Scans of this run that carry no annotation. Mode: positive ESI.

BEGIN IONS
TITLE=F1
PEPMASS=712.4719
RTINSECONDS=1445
67.054 6
305.248 20
307.264 8
308.265 5
309.279 36
310.284 9
576.494 7
709.982 18
710.483 15
712.474 999
END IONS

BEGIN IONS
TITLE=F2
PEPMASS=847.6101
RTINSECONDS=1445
507.277 9
847.612 999
END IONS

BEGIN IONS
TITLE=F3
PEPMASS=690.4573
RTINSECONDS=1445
81.069 6
305.247 16
309.279 32
310.283 8
687.967 26
688.472 19
690.460 999
END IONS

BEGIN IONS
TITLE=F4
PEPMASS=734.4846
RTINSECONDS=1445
227.200 24
307.264 38
309.279 32
659.416 16
664.457 11
667.415 12
699.465 12
699.966 11
700.472 76
700.974 53
701.478 26
732.000 13
732.498 22
734.487 999
END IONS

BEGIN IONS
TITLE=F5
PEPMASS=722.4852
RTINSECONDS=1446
116.008 16
120.003 43
307.263 14
309.279 34
312.227 56
313.211 11
383.265 8
395.261 9
427.255 53
646.407 20
646.910 9
654.406 19
654.907 10
685.434 9
690.460 92
690.963 56
691.463 29
691.966 11
695.494 38
720.468 60
720.967 59
722.486 999
END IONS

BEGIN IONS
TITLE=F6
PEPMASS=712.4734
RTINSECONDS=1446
305.248 17
306.250 6
307.265 6
309.280 33
310.283 8
576.495 12
577.501 5
709.981 32
710.484 26
712.473 999
END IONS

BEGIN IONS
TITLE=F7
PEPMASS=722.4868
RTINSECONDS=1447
116.008 8
120.003 31
307.265 18
309.278 37
310.282 10
312.227 44
313.212 11
325.274 7
326.244 8
409.247 7
427.253 39
646.406 17
654.404 13
654.908 12
685.436 10
690.461 53
690.961 43
691.465 20
691.964 6
695.495 29
720.467 63
720.498 26
720.970 53
722.486 999
END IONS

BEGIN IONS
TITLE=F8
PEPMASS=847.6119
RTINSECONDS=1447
226.953 14
507.277 10
847.613 999
END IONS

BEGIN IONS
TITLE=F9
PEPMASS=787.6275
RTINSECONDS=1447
722.490 11
785.510 12
787.627 999
END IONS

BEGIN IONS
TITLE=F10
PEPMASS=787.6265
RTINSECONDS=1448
722.488 8
785.585 8
786.009 8
787.627 999
END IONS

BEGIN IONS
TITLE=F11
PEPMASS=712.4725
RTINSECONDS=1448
305.248 22
309.279 36
310.283 8
576.495 26
577.495 11
709.981 37
710.481 33
712.473 999
END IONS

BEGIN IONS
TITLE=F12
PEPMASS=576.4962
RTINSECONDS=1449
573.918 73
574.418 55
574.917 15
576.496 999
END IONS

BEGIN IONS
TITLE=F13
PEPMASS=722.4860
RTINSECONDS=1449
120.003 13
307.266 12
309.280 29
310.283 9
312.227 28
313.211 6
325.275 10
383.266 5
427.255 24
646.410 7
654.404 10
690.460 22
690.962 14
691.464 11
695.494 16
720.007 5
720.468 30
720.970 36
722.486 999
END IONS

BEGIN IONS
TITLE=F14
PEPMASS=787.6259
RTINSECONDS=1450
124.086 6
722.484 8
722.991 6
756.498 6
757.004 7
787.627 999
END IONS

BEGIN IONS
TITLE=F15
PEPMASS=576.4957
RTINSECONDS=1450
573.917 50
574.418 42
574.919 18
576.496 999
END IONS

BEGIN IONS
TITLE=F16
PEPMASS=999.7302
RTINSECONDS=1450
309.280 12
717.477 11
997.696 11
999.732 999
END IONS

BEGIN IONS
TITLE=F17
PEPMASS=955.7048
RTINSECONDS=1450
673.450 10
955.705 999
END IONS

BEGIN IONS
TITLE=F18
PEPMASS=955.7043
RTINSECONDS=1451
309.280 9
673.449 6
727.495 6
953.629 5
955.705 999
END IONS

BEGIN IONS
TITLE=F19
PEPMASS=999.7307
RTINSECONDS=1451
256.236 5
305.249 6
309.279 15
717.474 6
771.522 9
772.524 6
997.699 14
999.730 999
END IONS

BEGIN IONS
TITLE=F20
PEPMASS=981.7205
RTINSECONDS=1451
699.463 7
727.495 6
979.707 14
981.720 999
END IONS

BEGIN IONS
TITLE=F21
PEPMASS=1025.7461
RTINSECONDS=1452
743.490 13
744.496 5
771.520 14
772.521 5
815.511 6
955.705 5
1023.714 7
1023.736 10
1025.747 999
END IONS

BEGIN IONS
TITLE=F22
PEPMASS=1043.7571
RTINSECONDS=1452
305.247 10
307.263 7
309.279 21
761.502 24
815.549 17
816.552 9
1041.719 16
1043.758 999
END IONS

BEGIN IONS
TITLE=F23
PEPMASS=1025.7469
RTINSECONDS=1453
743.491 8
771.524 12
843.541 6
955.704 5
1023.714 10
1025.747 999
END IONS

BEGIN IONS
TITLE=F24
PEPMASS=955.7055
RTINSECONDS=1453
307.264 9
309.279 17
673.448 7
745.468 5
953.666 11
955.705 999
END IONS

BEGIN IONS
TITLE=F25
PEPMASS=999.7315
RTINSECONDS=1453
81.070 8
305.249 6
307.263 37
308.267 5
309.279 57
310.283 7
717.474 9
718.479 7
771.521 6
997.698 25
999.731 999
END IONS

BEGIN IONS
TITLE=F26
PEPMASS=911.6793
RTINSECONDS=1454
309.278 5
393.372 7
629.423 6
909.642 6
911.678 999
END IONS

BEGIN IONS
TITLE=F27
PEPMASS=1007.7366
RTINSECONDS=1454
725.481 7
727.497 7
797.503 6
1005.721 30
1007.737 999
END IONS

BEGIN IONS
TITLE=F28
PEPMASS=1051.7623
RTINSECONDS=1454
769.506 14
770.512 6
771.522 18
772.527 8
1049.748 26
1051.763 999
END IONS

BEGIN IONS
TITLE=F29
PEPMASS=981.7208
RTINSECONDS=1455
699.465 7
727.500 5
799.518 5
979.689 14
981.721 999
END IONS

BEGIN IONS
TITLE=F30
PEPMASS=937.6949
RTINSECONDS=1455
937.696 999
END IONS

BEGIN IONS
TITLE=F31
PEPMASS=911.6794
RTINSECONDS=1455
309.278 11
393.373 8
909.625 7
911.680 999
END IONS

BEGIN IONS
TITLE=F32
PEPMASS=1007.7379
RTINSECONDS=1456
725.482 8
727.497 8
1005.723 7
1007.738 999
END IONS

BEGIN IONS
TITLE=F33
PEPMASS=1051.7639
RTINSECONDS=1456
769.508 15
770.511 6
771.522 16
772.526 8
841.529 6
1049.748 6
1051.764 999
END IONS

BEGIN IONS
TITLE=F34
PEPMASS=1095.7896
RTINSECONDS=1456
813.534 30
814.537 10
815.549 33
816.552 15
885.555 8
887.570 7
901.588 5
1093.773 9
1095.790 999
END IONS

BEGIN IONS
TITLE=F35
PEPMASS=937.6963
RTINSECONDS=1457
935.658 8
937.696 999
END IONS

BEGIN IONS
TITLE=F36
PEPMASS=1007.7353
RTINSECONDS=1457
725.481 8
727.495 8
1007.736 999
END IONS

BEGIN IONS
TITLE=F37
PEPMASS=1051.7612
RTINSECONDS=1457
769.507 19
770.510 7
771.522 19
772.527 8
841.527 6
843.544 5
1051.762 999
END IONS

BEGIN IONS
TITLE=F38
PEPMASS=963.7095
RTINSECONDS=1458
683.469 6
963.710 999
END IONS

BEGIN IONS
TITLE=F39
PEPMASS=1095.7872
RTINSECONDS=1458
533.292 6
813.532 30
814.535 15
815.549 35
816.552 19
885.554 9
887.569 9
901.580 5
1095.788 999
END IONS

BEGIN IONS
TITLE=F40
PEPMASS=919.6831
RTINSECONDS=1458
917.656 38
919.684 999
END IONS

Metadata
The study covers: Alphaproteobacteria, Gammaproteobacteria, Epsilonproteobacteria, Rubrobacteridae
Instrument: maXis
Study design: Sixty difficult-to-grow marine and terrestrial bacterial strains from four phyla were cultivated and their intracellular metabolomes profiled by LC-MS/MS. The aim was to compare metabolic potential across strains and phyla and pre-select promising producers of novel natural products. The design has one extract per strain and no treatment groups.
Material: bacterial cells
Method: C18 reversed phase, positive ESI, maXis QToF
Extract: acetone extract of biomass
Data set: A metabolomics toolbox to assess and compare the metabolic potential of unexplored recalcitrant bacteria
